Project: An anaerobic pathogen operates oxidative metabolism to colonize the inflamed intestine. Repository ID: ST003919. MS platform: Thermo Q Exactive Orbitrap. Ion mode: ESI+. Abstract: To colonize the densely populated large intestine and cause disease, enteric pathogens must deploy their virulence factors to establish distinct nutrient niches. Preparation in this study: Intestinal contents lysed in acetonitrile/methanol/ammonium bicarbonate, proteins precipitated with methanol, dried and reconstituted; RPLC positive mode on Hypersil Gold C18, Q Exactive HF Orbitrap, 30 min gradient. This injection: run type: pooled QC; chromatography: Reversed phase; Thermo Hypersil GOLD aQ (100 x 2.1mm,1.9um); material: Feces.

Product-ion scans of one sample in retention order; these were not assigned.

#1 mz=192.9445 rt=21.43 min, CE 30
other peaks [up to 20%]: [109.1014; 137.0965; 175.1490; 180.9284]
main peaks [over 20%]: [107.9670]

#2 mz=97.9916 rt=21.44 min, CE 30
other peaks [up to 20%]: [79.0546; 81.8852]
main peaks [over 20%]: [56.9651; 81.0704]

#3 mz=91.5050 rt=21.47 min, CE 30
other peaks [up to 20%]: [57.9351; 59.9306; 65.0261; 67.9211; 88.0045]
main peaks [over 20%]: [52.0186; 79.9970; 89.0024]

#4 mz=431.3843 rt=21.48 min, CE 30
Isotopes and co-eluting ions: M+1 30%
main peaks [over 20%]: [74.9962; 81.0704; 95.0860; 107.9667; 233.7560; 235.1358]

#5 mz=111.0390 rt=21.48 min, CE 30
other peaks [up to 20%]: [97.0098]
main peaks [over 20%]: [78.9993; 88.0047]

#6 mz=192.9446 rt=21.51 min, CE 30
other peaks [up to 20%]: [59.0494; 77.9632; 104.9696; 137.0967; 151.9505; 175.1486; 185.2081]
main peaks [over 20%]: [107.9670]

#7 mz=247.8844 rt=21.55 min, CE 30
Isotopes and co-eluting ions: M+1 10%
other peaks [up to 20%]: [92.8980; 162.9077; 175.8884; 184.8888]
main peaks [over 20%]: [107.9669]

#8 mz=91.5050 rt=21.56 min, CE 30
other peaks [up to 20%]: [59.9304; 65.0261; 79.9969; 88.0047; 88.0115]
main peaks [over 20%]: [52.0186; 89.0023]

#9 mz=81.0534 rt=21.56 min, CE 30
other peaks [up to 20%]: [54.0342; 70.0127; 79.0544]
main peaks [over 20%]: [56.9651; 81.0534]

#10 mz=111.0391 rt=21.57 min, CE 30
other peaks [up to 20%]: [97.0097]
main peaks [over 20%]: [78.9993; 88.0047]

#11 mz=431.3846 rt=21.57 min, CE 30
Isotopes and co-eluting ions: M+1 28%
main peaks [over 20%]: [54.9171; 71.9925; 95.0857; 107.9666; 173.1335; 210.9514; 213.2539; 228.1947]

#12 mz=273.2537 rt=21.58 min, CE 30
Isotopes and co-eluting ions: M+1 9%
main peaks [over 20%]: [84.9602; 228.1964]

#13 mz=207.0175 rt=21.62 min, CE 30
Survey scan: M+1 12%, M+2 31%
other peaks [up to 20%]: [73.0288; 161.1597; 163.1706; 165.9907; 177.0745]
main peaks [over 20%]: [115.9640]

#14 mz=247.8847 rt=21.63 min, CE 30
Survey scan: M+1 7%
other peaks [up to 20%]: [55.3485; 63.2705; 69.1687; 90.4593; 93.3303; 162.9069]
main peaks [over 20%]: [107.9669]

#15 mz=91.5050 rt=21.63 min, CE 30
other peaks [up to 20%]: [59.9304; 88.0045]
main peaks [over 20%]: [52.0186; 79.9971; 89.0024]

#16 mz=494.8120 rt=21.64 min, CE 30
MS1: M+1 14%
main peaks [over 20%]: [87.1114; 107.9671; 146.9887; 172.0536]

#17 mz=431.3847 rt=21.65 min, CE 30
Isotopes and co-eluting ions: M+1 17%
main peaks [over 20%]: [69.0699; 81.0706; 107.9669; 109.1010; 210.9343; 210.9539; 219.2677; 228.1967; 239.0070]

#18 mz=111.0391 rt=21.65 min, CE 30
other peaks [up to 20%]: [97.0098]
main peaks [over 20%]: [78.9993; 88.0047]

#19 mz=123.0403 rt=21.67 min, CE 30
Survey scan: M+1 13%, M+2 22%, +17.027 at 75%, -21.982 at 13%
main peaks [over 20%]: [95.0494]

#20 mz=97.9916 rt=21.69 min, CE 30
other peaks [up to 20%]: [57.0212; 79.0549]
main peaks [over 20%]: [56.9650; 81.0704]

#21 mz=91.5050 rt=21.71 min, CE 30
other peaks [up to 20%]: [59.9304; 79.9972]
main peaks [over 20%]: [52.0186; 89.0024]

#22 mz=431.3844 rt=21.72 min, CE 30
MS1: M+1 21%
main peaks [over 20%]: [81.0705; 95.0859; 107.9666; 163.1474; 167.9446]

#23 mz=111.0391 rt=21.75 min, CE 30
other peaks [up to 20%]: [78.9993; 97.0098]
main peaks [over 20%]: [88.0047]

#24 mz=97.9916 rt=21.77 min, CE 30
other peaks [up to 20%]: [79.0548]
main peaks [over 20%]: [56.9650; 81.0705]

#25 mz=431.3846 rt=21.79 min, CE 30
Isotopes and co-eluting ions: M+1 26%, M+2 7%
main peaks [over 20%]: [81.0705; 83.0865; 95.0857; 107.9669]

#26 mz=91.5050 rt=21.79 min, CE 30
other peaks [up to 20%]: [57.9351; 59.9305; 65.0260; 79.9972; 88.0046]
main peaks [over 20%]: [52.0185; 89.0024]

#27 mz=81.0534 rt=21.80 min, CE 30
other peaks [up to 20%]: [54.0342; 70.0127; 79.0181; 79.0546]
main peaks [over 20%]: [56.9651; 81.0533]

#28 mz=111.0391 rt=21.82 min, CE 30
other peaks [up to 20%]: [97.0098]
main peaks [over 20%]: [78.9993; 88.0047]

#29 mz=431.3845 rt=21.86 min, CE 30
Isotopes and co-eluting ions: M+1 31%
main peaks [over 20%]: [65.0576; 81.0707; 107.9669; 173.1327; 175.1498; 209.8775; 281.8105]

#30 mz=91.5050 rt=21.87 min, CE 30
other peaks [up to 20%]: [59.9304; 65.0261; 79.9970; 88.0045]
main peaks [over 20%]: [52.0186; 89.0024]

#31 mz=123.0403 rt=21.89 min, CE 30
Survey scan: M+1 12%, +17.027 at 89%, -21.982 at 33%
main peaks [over 20%]: [81.0704; 95.0495; 105.0826; 123.0442]

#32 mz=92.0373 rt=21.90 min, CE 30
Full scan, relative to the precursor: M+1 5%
other peaks [up to 20%]: [51.0109; 59.9305; 65.0264; 79.9970; 84.0091; 90.0010; 92.0372]
main peaks [over 20%]: [52.0186; 89.0024]

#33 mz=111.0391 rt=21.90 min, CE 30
other peaks [up to 20%]: [97.0098]
main peaks [over 20%]: [78.9994; 88.0047]

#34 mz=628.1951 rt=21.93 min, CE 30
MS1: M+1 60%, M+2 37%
other peaks [up to 20%]: [359.0293; 429.0878]
main peaks [over 20%]: [73.0469; 91.0578; 223.0640; 225.0425; 285.0099; 299.0620; 355.0702; 371.1017]

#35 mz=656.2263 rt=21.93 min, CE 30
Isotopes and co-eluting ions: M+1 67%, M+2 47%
main peaks [over 20%]: [57.2468; 73.3344; 86.4695; 87.0736; 259.9167; 401.0326]

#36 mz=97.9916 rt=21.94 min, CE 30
other peaks [up to 20%]: [50.0659; 57.9351; 79.0544]
main peaks [over 20%]: [56.9650; 81.0705]

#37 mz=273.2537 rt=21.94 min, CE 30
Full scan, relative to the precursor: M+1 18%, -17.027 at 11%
main peaks [over 20%]: [109.1006; 193.0041; 228.1966]

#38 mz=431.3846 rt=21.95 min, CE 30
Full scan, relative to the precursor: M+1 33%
main peaks [over 20%]: [95.0860; 107.9668; 109.0531; 163.1481; 173.1317; 209.8662; 370.7239; 383.6937]

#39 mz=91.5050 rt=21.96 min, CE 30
other peaks [up to 20%]: [59.9305; 65.0262; 76.9948; 79.9969; 84.9738; 88.0634]
main peaks [over 20%]: [52.0185; 89.0024]

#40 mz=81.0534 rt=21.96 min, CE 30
other peaks [up to 20%]: [54.0342; 70.0127; 79.0182; 79.0545]
main peaks [over 20%]: [56.9651; 81.0533]

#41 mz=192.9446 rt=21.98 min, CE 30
other peaks [up to 20%]: [95.0857; 109.1005; 137.0961; 140.9861; 169.9606; 175.1488]
main peaks [over 20%]: [107.9669]

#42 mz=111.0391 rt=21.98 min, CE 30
other peaks [up to 20%]: [97.0097]
main peaks [over 20%]: [78.9993; 88.0047]

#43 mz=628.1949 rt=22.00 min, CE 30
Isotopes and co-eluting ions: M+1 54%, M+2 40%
other peaks [up to 20%]: [359.0293]
main peaks [over 20%]: [73.0468; 91.0577; 223.0641; 225.0429; 285.0100; 299.0617; 355.0700; 371.1014; 429.0885]

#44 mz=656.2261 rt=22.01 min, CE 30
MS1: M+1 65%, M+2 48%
main peaks [over 20%]: [91.7453; 107.6554; 123.5024; 158.8924; 161.5550; 330.3788]

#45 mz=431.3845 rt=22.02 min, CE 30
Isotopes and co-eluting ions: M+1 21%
main peaks [over 20%]: [64.0121; 81.0705; 83.0860; 95.0860; 107.9670; 163.1487; 174.1851; 209.8676; 228.1971]

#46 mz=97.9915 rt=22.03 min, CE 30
other peaks [up to 20%]: [65.9807; 79.0545]
main peaks [over 20%]: [56.9652; 81.0705]

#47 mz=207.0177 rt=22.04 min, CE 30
other peaks [up to 20%]: [74.0313; 105.0606; 184.0022]
main peaks [over 20%]: [73.0284; 115.9640; 161.1002; 165.9920]

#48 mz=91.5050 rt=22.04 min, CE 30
other peaks [up to 20%]: [50.9505; 59.9304; 79.9969]
main peaks [over 20%]: [52.0186; 89.0023]

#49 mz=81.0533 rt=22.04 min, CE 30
other peaks [up to 20%]: [53.0388; 54.0342; 70.0127; 79.0183; 79.0547]
main peaks [over 20%]: [56.9651; 81.0533]

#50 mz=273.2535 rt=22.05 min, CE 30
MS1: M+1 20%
main peaks [over 20%]: [83.0473; 163.0243; 176.8059; 228.1967]

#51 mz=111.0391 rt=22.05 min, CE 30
other peaks [up to 20%]: [97.0098]
main peaks [over 20%]: [78.9993; 88.0046]

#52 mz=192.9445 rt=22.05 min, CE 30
other peaks [up to 20%]: [136.1392; 137.0959; 149.9410; 175.1473]
main peaks [over 20%]: [107.9668]

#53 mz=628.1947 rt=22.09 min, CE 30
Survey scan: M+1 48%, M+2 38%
other peaks [up to 20%]: [359.0300]
main peaks [over 20%]: [73.0468; 91.0578; 223.0639; 225.0430; 285.0095; 299.0623; 355.0700; 371.1017; 429.0880]

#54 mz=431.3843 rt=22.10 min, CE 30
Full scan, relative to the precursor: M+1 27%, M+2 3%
main peaks [over 20%]: [81.0705; 95.0856; 107.9667; 163.1470; 173.1323; 187.9893; 203.2351; 228.1963; 242.9910; 275.2898]

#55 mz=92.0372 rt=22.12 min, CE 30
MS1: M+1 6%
other peaks [up to 20%]: [59.9306; 65.0265; 66.0216; 68.9867; 79.9971; 90.0010; 92.0371]
main peaks [over 20%]: [52.0186; 89.0024]

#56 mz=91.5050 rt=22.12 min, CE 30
other peaks [up to 20%]: [59.9305; 65.0261]
main peaks [over 20%]: [52.0185; 79.9969; 89.0024]

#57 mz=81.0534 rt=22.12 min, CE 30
other peaks [up to 20%]: [54.0342; 54.0421; 70.0126; 79.0181; 79.0545]
main peaks [over 20%]: [56.9651; 81.0533]

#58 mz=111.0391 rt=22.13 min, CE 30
other peaks [up to 20%]: [78.9993; 97.0098]
main peaks [over 20%]: [88.0047]

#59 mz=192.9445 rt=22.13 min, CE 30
other peaks [up to 20%]: [77.9639; 125.8305; 137.0965; 138.0244; 151.9505; 158.8616; 175.1479]
main peaks [over 20%]: [107.9669]

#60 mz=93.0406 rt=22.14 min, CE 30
main peaks [over 20%]: [61.3648; 71.3126; 91.0011]
